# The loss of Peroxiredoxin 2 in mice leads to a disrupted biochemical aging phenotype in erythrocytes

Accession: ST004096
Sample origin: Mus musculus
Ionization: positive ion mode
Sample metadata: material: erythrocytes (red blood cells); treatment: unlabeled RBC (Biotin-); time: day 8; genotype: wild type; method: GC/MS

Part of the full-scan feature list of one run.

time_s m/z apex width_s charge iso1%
182 247.9 8.8e4 1 - -
182 223.8 1.1e5 2 - -
182 265.2 6.1e4 2 - -
182 203.3 2.6e5 2 - -
182 217.2 2.0e5 1 - -
182 281.3 1.4e5 2 - -
182 209.1 9.9e4 2 - -
183 204.1 3.0e5 2 - -
183 215.0 1.7e5 1 - -
183 155.2 8.2e4 2 - -
184 142.6 7.9e4 1 - -
184 241.7 2.7e5 1 - -
185 121.8 8.2e4 1 - -
185 283.3 6.7e4 2 - -
185 281.0 2.0e5 8 - -
185 282.2 1.2e5 3 - -
185 205.2 8.7e4 1 - -
186 165.3 6.3e4 1 - -
186 53.2 1.4e5 2 - -
186 65.4 1.3e5 1 - -
186 241.4 1.2e5 2 - -
186 166.1 2.4e5 1 1 17
186 158.2 8.9e4 2 - -
186 143.1 1.9e5 3 - -
186 129.0 1.8e5 2 - -
186 159.1 1.6e5 2 - -
186 60.1 1.1e5 3 - -
186 256.7 1.0e5 2 - -
186 195.3 7.4e4 2 - -
187 127.7 8.2e4 2 - -
187 87.6 7.6e4 2 - -
188 185.1 1.0e5 4 - -
188 168.1 6.7e4 1 - -
188 267.1 9.0e4 1 - -
188 121.1 1.0e5 1 - -
188 54.3 7.9e4 2 - -
188 150.1 1.2e5 2 - -
188 195.0 6.2e4 1 - -
190 179.2 8.3e4 1 - -
190 144.8 1.3e5 2 - -
190 256.6 6.4e4 3 - -
190 180.2 6.2e4 3 - -
190 151.2 3.1e5 1 - -
190 183.1 2.9e5 1 1 15
190 93.1 2.9e5 1 1 15
190 115.1 2.9e5 1 - -
190 137.0 2.8e5 1 - -
190 117.0 2.6e5 1 - -
190 79.1 1.9e5 1 - -
190 65.1 1.8e5 1 - -
190 98.0 1.8e5 2 - -
190 92.2 1.5e5 1 - -
190 95.0 1.5e5 1 - -
190 132.1 1.3e5 1 - -
190 139.1 1.2e5 1 - -
190 113.1 1.0e5 1 - -
190 119.3 1.0e5 1 - -
190 81.1 1.0e5 3 - -
190 105.0 1.0e5 1 - -
190 140.9 8.2e4 1 - -
190 64.2 8.1e4 1 - -
190 107.1 7.3e4 1 - -
191 156.0 2.0e5 2 - -
191 97.1 8.5e4 2 - -
191 88.2 2.6e5 1 - -
191 60.0 1.6e5 1 - -
192 114.5 7.6e4 5 - -
192 96.1 1.3e5 3 - -
192 206.2 7.2e4 2 - -
193 257.3 8.1e4 2 - -
193 187.0 1.3e5 2 - -
194 205.7 7.4e4 3 - -
195 96.1 1.6e5 2 - -
195 66.0 1.2e5 2 - -
195 187.4 1.2e5 2 - -
195 68.3 9.9e4 1 - -
195 112.2 6.3e4 2 - -
196 154.0 6.6e4 1 - -
197 71.3 1.7e5 2 - -
197 61.1 1.1e5 3 - -
197 150.0 6.6e4 1 - -
197 281.7 6.6e4 2 - -
197 94.9 2.3e5 1 - -
197 153.0 2.3e5 1 - -
197 93.0 1.7e5 2 - -
197 152.1 8.3e4 1 - -
197 117.1 2.0e5 1 - -
197 143.1 1.1e5 2 - -
197 158.3 8.8e4 1 - -
197 103.2 7.3e4 2 - -
197 186.9 8.6e4 4 - -
197 114.1 8.1e4 1 - -
197 54.2 8.0e4 2 - -
198 115.0 9.2e4 2 - -
198 206.4 1.7e5 1 - -
198 68.0 8.5e4 1 - -
198 60.1 7.9e4 2 - -
198 133.1 2.1e5 1 - -
198 205.8 6.7e4 3 - -
198 205.2 1.4e5 1 - -
198 134.1 6.8e4 1 - -
199 88.1 1.9e5 2 - -
199 196.1 1.7e5 1 - -
199 209.2 9.8e4 9 1 16
199 87.2 9.2e4 3 - -
199 208.1 2.1e5 5 - -
200 146.4 2.1e5 4 - -
200 131.4 6.2e4 2 - -
201 104.1 1.4e5 1 - -
201 282.1 1.0e5 3 - -
202 133.1 2.2e5 2 - -
202 67.0 1.3e5 2 - -
202 187.3 1.0e5 3 - -
202 52.2 2.5e5 1 - -
202 132.1 1.2e5 1 - -
202 206.3 1.2e5 2 - -
202 113.0 1.0e5 2 - -
202 98.1 1.0e5 1 - -
202 119.1 8.6e4 2 - -
202 133.5 7.5e4 2 - -
202 79.0 7.3e4 2 - -
202 186.6 7.1e4 2 - -
202 130.6 2.0e5 1 - -
202 202.6 6.8e4 2 - -
202 96.1 9.7e4 4 - -
203 168.9 9.0e4 1 - -
203 200.1 8.1e4 1 - -
203 169.7 7.1e4 2 - -
203 78.1 9.8e4 2 - -
203 51.0 6.5e4 3 - -
204 283.2 6.7e4 1 - -
204 128.2 1.3e5 2 - -
204 65.1 1.2e5 2 - -
204 208.9 1.0e5 9 - -
204 98.0 9.5e4 2 - -
204 54.1 2.8e5 3 - -
204 156.0 1.3e5 1 - -
204 53.1 1.2e5 1 - -
204 129.2 1.0e5 1 - -
204 66.9 9.9e4 1 - -
204 88.1 9.8e4 1 - -
204 237.2 8.1e4 1 - -
204 89.1 6.2e4 1 - -
204 157.1 2.9e5 2 - -
204 85.2 2.4e5 2 - -
204 99.2 1.9e5 2 - -
204 133.1 1.2e5 2 - -
204 67.4 1.1e5 3 - -
204 63.1 1.0e5 1 - -
204 62.1 8.7e4 1 - -
204 187.5 7.6e4 1 - -
204 113.0 7.2e4 1 - -
204 126.1 7.1e4 1 - -
205 98.8 8.1e4 2 - -
205 240.9 7.1e4 1 - -
205 206.2 9.2e4 2 - -
205 241.2 6.5e4 1 - -
205 267.1 1.3e5 1 - -
206 282.2 9.7e4 4 - -
206 128.7 8.3e4 3 - -
206 127.8 1.5e5 1 - -
207 187.2 6.2e4 2 - -
207 63.1 6.2e4 1 - -
208 206.2 8.0e4 2 - -
208 54.9 6.7e4 1 - -
208 209.0 1.1e5 3 - -
209 119.0 1.9e5 1 - -
209 79.0 6.2e4 3 - -
209 132.1 2.4e5 1 - -
209 98.4 2.3e5 2 - -
209 158.1 2.0e5 1 - -
209 170.1 1.8e5 2 - -
209 128.4 1.7e5 1 - -
209 103.1 1.7e5 1 - -
209 118.0 1.5e5 1 - -
209 97.8 8.9e4 2 - -
209 111.1 6.9e4 1 - -
210 115.1 3.1e5 1 - -
210 171.2 2.6e5 1 - -
210 133.1 1.4e5 5 - -
210 80.6 8.2e4 1 - -
210 168.7 8.0e4 2 - -
210 280.0 7.1e4 2 - -
210 160.1 6.5e4 1 - -
210 237.3 1.7e5 1 1 14
210 205.6 7.1e4 2 - -
210 111.2 1.9e5 2 - -
210 52.1 8.0e4 3 - -
211 187.4 9.6e4 4 - -
211 194.2 6.3e4 2 - -
212 178.1 1.6e5 1 - -
212 120.3 1.4e5 3 - -
212 162.2 1.1e5 2 - -
212 152.1 1.0e5 1 - -
212 60.8 8.0e4 1 - -
212 150.2 7.7e4 1 - -
212 169.0 1.1e5 1 - -
212 78.1 2.7e5 2 - -
212 186.3 1.5e5 1 - -
212 79.1 1.0e5 3 - -
212 63.1 1.0e5 2 - -
213 127.4 1.8e5 2 - -
213 83.1 1.1e5 2 - -
213 119.1 6.7e4 2 - -
213 257.4 6.2e4 2 - -
213 129.2 2.7e5 1 - -
213 155.1 2.4e5 2 - -
213 83.3 2.3e5 2 - -
213 139.9 2.3e5 1 - -
213 174.3 1.4e5 1 - -
213 88.2 1.0e5 1 - -
213 66.9 9.2e4 2 - -
213 82.1 8.9e4 1 - -
213 154.2 6.7e4 2 - -
213 97.1 2.5e5 2 - -
213 53.1 2.3e5 1 - -
213 65.9 1.4e5 2 - -
213 51.1 1.2e5 1 - -
213 126.0 1.1e5 1 - -
213 81.2 9.8e4 2 - -
213 96.1 9.7e4 6 - -
213 138.7 9.2e4 1 - -
214 221.1 7.5e4 2 - -
214 91.2 7.1e4 2 - -
215 88.1 6.5e4 1 - -
215 103.1 9.1e4 1 - -
215 60.2 7.1e4 1 - -
216 206.5 2.3e5 3 - -
216 66.0 1.4e5 3 - -
216 283.2 9.2e4 1 - -
217 280.7 1.0e5 2 - -
217 205.7 1.0e5 2 - -
217 282.9 6.2e4 2 - -
217 190.3 1.0e5 4 - -
218 105.1 2.3e5 2 - -
218 66.9 1.3e5 2 - -
218 194.1 1.2e5 2 - -
218 149.1 9.7e4 1 - -
218 120.1 2.9e5 2 - -
218 129.0 1.7e5 1 - -
218 82.1 8.0e4 1 - -
218 144.4 7.4e4 6 - -
218 67.2 6.8e4 2 - -
218 104.3 6.3e4 2 - -
218 149.6 6.9e4 1 - -
219 145.2 1.9e5 3 - -
219 190.2 8.0e4 1 - -
219 221.2 6.5e4 2 - -
219 52.1 6.2e4 4 - -
219 144.0 1.1e5 2 - -
219 51.1 6.8e4 3 - -
219 68.0 6.3e4 1 - -
219 85.6 2.4e5 1 - -
219 101.2 1.1e5 2 - -
219 95.7 6.3e4 1 - -
220 146.1 1.1e5 4 - -
220 129.0 2.9e5 1 - -
220 157.1 1.3e5 2 - -
220 114.0 8.6e4 1 - -
220 173.2 1.4e5 1 1 21
220 102.1 1.1e5 3 - -
220 100.1 1.6e5 3 - -
220 114.5 7.9e4 2 - -
221 117.1 8.8e4 2 - -
221 193.3 1.3e5 2 - -
221 96.1 1.0e5 2 - -
222 265.1 2.6e5 1 - -
222 105.1 1.9e5 1 - -
222 280.1 1.6e5 1 - -
222 249.1 1.5e5 2 - -
222 119.4 1.2e5 2 - -
222 265.9 9.2e4 1 - -
222 267.1 8.4e4 2 1 30
222 252.1 8.3e4 1 - -
222 99.3 7.1e4 2 - -
222 55.1 1.4e5 3 - -
222 193.0 1.3e5 3 - -
222 209.1 1.3e5 1 - -
222 54.2 1.1e5 1 - -
222 266.3 9.6e4 2 - -
222 251.2 8.0e4 1 - -
222 53.2 6.6e4 1 - -
222 84.3 2.3e5 1 - -
222 64.2 1.1e5 1 - -
223 132.1 1.6e5 1 - -
223 187.4 1.0e5 2 - -
223 145.0 1.0e5 2 - -
223 225.2 6.9e4 2 - -
223 131.1 2.9e5 1 - -
223 208.1 2.5e5 3 - -
223 174.1 2.5e5 1 - -
223 115.0 2.4e5 1 - -
223 117.0 1.9e5 2 - -
223 148.1 1.7e5 2 - -
223 190.1 1.5e5 2 - -
223 83.2 1.2e5 2 - -
223 117.4 9.4e4 1 - -
223 95.2 7.6e4 2 - -
223 203.4 7.1e4 1 - -
223 217.7 7.1e4 1 - -
223 260.8 6.5e4 1 - -
223 103.1 1.3e5 1 - -
223 176.8 1.1e5 3 - -
223 145.8 9.8e4 1 - -
225 100.1 1.8e5 2 1 13
225 148.8 7.7e4 2 - -
225 68.3 9.1e4 1 - -
225 191.1 1.4e5 2 - -
226 70.0 1.5e5 2 - -
226 103.1 9.4e4 2 - -
226 105.1 9.8e4 1 - -
227 143.9 6.2e4 1 - -
227 119.7 1.4e5 1 - -
227 205.9 7.8e4 4 - -
228 189.2 1.1e5 3 - -
228 264.9 9.2e4 3 1 23
228 283.2 7.5e4 4 - -
228 190.2 6.8e4 4 - -
228 280.5 6.5e4 2 - -
229 146.3 1.0e5 4 - -
229 158.1 7.4e4 2 - -
230 116.1 1.8e5 1 - -
230 141.1 1.1e5 2 - -
230 125.6 9.9e4 2 - -
230 85.9 7.1e4 2 - -
231 126.3 1.2e5 1 - -
231 187.4 8.3e4 3 - -
231 114.1 6.2e4 2 - -
231 142.3 1.2e5 1 - -
231 68.2 7.3e4 1 - -
233 113.4 2.2e5 2 - -
233 68.3 1.8e5 2 - -
233 181.7 1.1e5 2 - -
233 154.1 2.0e5 1 1 7
233 197.3 1.9e5 2 - -
233 51.1 1.7e5 2 - -
233 187.8 1.7e5 3 - -
233 113.0 1.5e5 1 - -
233 96.1 1.3e5 2 - -
233 106.2 1.1e5 2 - -
233 83.2 8.0e4 2 - -
233 98.1 7.4e4 1 - -
233 196.7 7.4e4 2 - -
233 53.1 6.6e4 2 - -
233 97.0 2.4e5 1 - -
233 182.1 1.9e5 2 - -
233 68.0 1.8e5 2 - -
233 102.2 1.1e5 1 - -
233 64.5 1.1e5 1 - -
233 149.1 1.0e5 6 - -
233 206.2 9.8e4 2 - -
233 52.1 7.5e4 2 - -
233 50.3 7.3e4 3 - -
233 129.1 6.6e4 1 - -
233 91.2 6.2e4 2 - -
234 104.1 6.4e4 2 - -
234 103.1 7.8e4 2 - -
234 194.1 6.2e4 1 - -
234 105.1 2.6e5 2 - -
234 146.2 1.3e5 2 - -
234 249.1 7.0e4 1 - -
234 120.1 2.8e5 2 1 13
234 119.3 1.2e5 1 - -
235 190.1 8.4e4 2 - -
235 117.1 6.8e4 2 - -
236 131.0 6.9e4 1 - -
236 66.1 9.9e4 1 - -
236 189.3 8.3e4 4 - -
237 86.1 1.7e5 2 - -
237 128.4 9.3e4 1 - -
237 172.3 1.0e5 1 - -
237 76.1 2.1e5 2 - -
237 55.1 1.1e5 2 - -
237 130.1 9.9e4 2 - -
237 81.1 8.2e4 1 - -
237 143.1 7.0e4 1 - -
238 189.1 7.8e4 2 - -
239 194.1 6.2e4 1 - -
239 282.2 9.1e4 3 - -
240 146.3 1.4e5 2 - -
240 87.0 6.5e4 1 - -
240 187.4 7.0e4 4 - -
240 191.2 1.7e5 2 - -
240 251.3 1.1e5 1 - -
240 205.8 6.7e4 1 - -
240 170.2 7.5e4 2 - -
240 63.2 7.2e4 1 - -
241 169.9 6.8e4 3 - -
242 206.5 1.6e5 2 - -
242 67.0 7.0e4 2 - -
242 97.3 6.5e4 1 - -
242 70.1 2.5e5 1 - -
242 98.2 2.0e5 1 - -
242 113.1 1.4e5 1 - -
242 54.1 1.3e5 1 - -
242 124.4 1.2e5 1 - -
242 141.2 1.1e5 1 - -
242 53.2 7.9e4 2 - -
242 84.1 2.0e5 1 - -
242 55.1 1.9e5 1 - -
